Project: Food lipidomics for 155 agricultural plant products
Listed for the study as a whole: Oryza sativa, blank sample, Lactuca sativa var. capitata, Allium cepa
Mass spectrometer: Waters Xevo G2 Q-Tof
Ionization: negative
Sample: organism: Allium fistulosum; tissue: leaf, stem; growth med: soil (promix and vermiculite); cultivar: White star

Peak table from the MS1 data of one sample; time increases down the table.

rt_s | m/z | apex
620 | 142.8835 | 4.3e2
621 | 673.4736 | 2.2e2
621 | 694.4563 | 2.3e2
621 | 106.0376 | 2.3e2
621 | 937.5319 | 6.3e2
622 | 692.4456 | 2.1e2
622 | 144.8810 | 6.0e2
622 | 697.4781 | 4.9e2
622 | 320.7173 | 3.4e2
622 | 106.0424 | 2.3e2
622 | 672.4614 | 5.0e2
622 | 673.4824 | 2.6e2
622 | 139.0026 | 1.9e2
622 | 134.0318 | 2.6e2
622 | 146.9656 | 2.4e2
623 | 199.8053 | 2.3e2
623 | 125.0324 | 2.4e2
623 | 142.8803 | 2.4e2
623 | 124.0527 | 3.6e2
623 | 320.7221 | 3.5e2
624 | 160.8388 | 2.8e2
624 | 938.5342 | 2.6e2
624 | 195.8088 | 7.5e2
624 | 696.4683 | 6.1e2
624 | 1187.0360 | 3.2e2
624 | 255.8274 | 2.0e2
625 | 219.8399 | 2.0e2
625 | 322.7148 | 4.2e2
625 | 134.0327 | 1.9e2
625 | 182.8360 | 2.3e2
625 | 195.8143 | 4.1e2
625 | 767.4145 | 2.3e2
625 | 157.9320 | 2.0e2
625 | 226.8932 | 1.9e2
626 | 136.0537 | 2.0e2
626 | 130.0395 | 6.8e2
626 | 938.5463 | 3.1e2
626 | 673.4723 | 2.3e2
626 | 697.4882 | 6.0e2
627 | 755.4476 | 2.0e2
627 | 142.8795 | 2.6e2
628 | 144.8795 | 4.6e2
628 | 136.0483 | 2.7e2
628 | 221.8459 | 3.8e2
629 | 146.9644 | 3.2e2
629 | 139.0050 | 2.0e2
629 | 197.8086 | 6.0e2
629 | 142.8789 | 3.7e2
630 | 199.8054 | 2.5e2
630 | 195.8127 | 4.0e2
630 | 485.2866 | 3.0e2
630 | 219.8477 | 2.9e2
630 | 101.9314 | 2.7e2
630 | 691.4293 | 2.8e2
631 | 672.4788 | 2.2e2
631 | 187.9402 | 2.0e2
631 | 691.4387 | 3.8e2
631 | 182.8370 | 3.3e2
631 | 938.5293 | 2.3e2
631 | 697.4825 | 6.1e2
631 | 106.0407 | 3.2e2
631 | 123.0569 | 2.8e2
632 | 187.9443 | 3.1e2
632 | 150.0703 | 2.8e2
632 | 197.8075 | 4.1e2
633 | 245.9494 | 2.7e2
633 | 219.8433 | 5.6e2
633 | 695.4662 | 7.5e2
634 | 195.8113 | 3.0e2
634 | 127.0525 | 2.3e2
634 | 157.9296 | 1.9e2
634 | 137.0125 | 3.5e2
634 | 320.7090 | 4.6e2
634 | 187.9402 | 3.5e2
635 | 195.8070 | 5.4e2
635 | 101.9350 | 2.6e2
635 | 221.8438 | 3.2e2
635 | 142.8794 | 6.8e2
635 | 696.4782 | 5.8e2
635 | 199.8012 | 2.1e2
635 | 199.8074 | 2.3e2
636 | 693.4538 | 6.6e2
636 | 322.7093 | 3.4e2
636 | 937.5318 | 5.2e2
636 | 101.9317 | 2.0e2
636 | 670.4496 | 2.7e2
637 | 695.4732 | 7.7e2
637 | 142.8841 | 6.2e2
637 | 697.4793 | 4.8e2
637 | 134.0365 | 2.4e2
637 | 106.0418 | 2.1e2
637 | 201.9556 | 2.0e2
637 | 696.4608 | 2.8e2
637 | 159.9750 | 2.2e2
637 | 938.5321 | 2.9e2
637 | 187.9465 | 2.4e2
637 | 937.5382 | 2.2e2
638 | 195.8070 | 2.9e2
638 | 672.4771 | 5.9e2
638 | 199.8064 | 4.1e2
638 | 430.6288 | 1.9e2
638 | 694.4501 | 3.6e2
639 | 144.8783 | 4.5e2
639 | 951.5123 | 2.7e2
639 | 320.7155 | 6.6e2
639 | 697.4904 | 3.2e2
640 | 112.9981 | 2.8e2
640 | 127.0491 | 2.6e2
640 | 879.8556 | 2.0e2
640 | 195.8125 | 5.7e2
640 | 142.8837 | 3.0e2
640 | 672.4619 | 3.6e2
640 | 110.0394 | 3.4e2
640 | 139.0096 | 3.1e2
640 | 693.4456 | 2.8e2
640 | 322.7215 | 4.4e2
640 | 320.7206 | 3.4e2
640 | 187.9409 | 3.1e2
640 | 219.8412 | 2.4e2
640 | 159.9753 | 2.3e2
640 | 324.7143 | 2.1e2
641 | 197.8117 | 3.6e2
641 | 127.0512 | 2.6e2
641 | 116.9289 | 2.6e2
641 | 951.5307 | 2.4e2
641 | 673.4666 | 2.1e2
642 | 101.9316 | 3.2e2
642 | 162.8411 | 3.0e2
642 | 182.8383 | 2.4e2
642 | 200.8614 | 5.1e2
642 | 691.4414 | 4.8e2
642 | 286.7565 | 3.3e2
642 | 130.0396 | 1.9e2
643 | 696.4773 | 3.1e2
643 | 692.4418 | 2.0e2
643 | 112.9994 | 2.0e2
643 | 142.8832 | 2.5e2
644 | 124.0541 | 2.3e2
644 | 938.5405 | 3.6e2
644 | 123.0549 | 2.5e2
645 | 430.6240 | 2.1e2
645 | 671.4611 | 8.2e2
645 | 219.8503 | 2.5e2
645 | 130.0418 | 2.3e2
645 | 156.8958 | 2.4e2
645 | 698.4905 | 2.0e2
646 | 197.8092 | 3.3e2
646 | 324.7177 | 2.7e2
646 | 754.4303 | 1.9e2
646 | 195.8086 | 5.2e2
646 | 322.7145 | 3.7e2
646 | 221.8425 | 2.2e2
647 | 669.4580 | 7.1e2
647 | 672.4726 | 5.0e2
647 | 199.8041 | 3.3e2
647 | 106.0410 | 3.2e2
647 | 696.4750 | 3.6e2
647 | 123.0578 | 2.5e2
647 | 148.0484 | 2.2e2
647 | 485.2879 | 1.9e2
647 | 324.7218 | 2.2e2
648 | 124.0486 | 4.2e2
648 | 697.4821 | 4.4e2
648 | 144.8809 | 4.3e2
648 | 219.8476 | 3.1e2
648 | 142.8821 | 3.0e2
648 | 322.7123 | 3.3e2
648 | 693.4560 | 2.9e2
648 | 257.8203 | 2.4e2
649 | 109.0365 | 6.9e2
649 | 320.7167 | 5.8e2
649 | 101.9330 | 3.1e2
650 | 695.4729 | 7.2e2
650 | 324.7199 | 2.5e2
650 | 673.4799 | 2.6e2
650 | 1214.0326 | 1.9e2
650 | 288.7545 | 2.1e2
650 | 182.8437 | 1.9e2
651 | 195.8119 | 3.3e2
651 | 485.2770 | 2.2e2
651 | 322.7155 | 5.5e2
651 | 672.4696 | 4.4e2
652 | 110.0388 | 2.3e2
652 | 123.0543 | 3.4e2
652 | 430.6393 | 2.0e2
653 | 951.5271 | 2.8e2
653 | 142.8819 | 2.2e2
653 | 691.4387 | 2.0e2
653 | 938.5436 | 4.6e2
653 | 320.7170 | 5.1e2
653 | 673.4777 | 3.0e2
653 | 199.8064 | 2.5e2
654 | 324.7129 | 4.3e2
654 | 127.0509 | 2.5e2
654 | 159.9770 | 2.4e2
654 | 669.4496 | 6.4e2
654 | 148.0510 | 3.0e2
654 | 197.8097 | 5.2e2
654 | 286.7537 | 1.9e2
654 | 201.9560 | 2.0e2
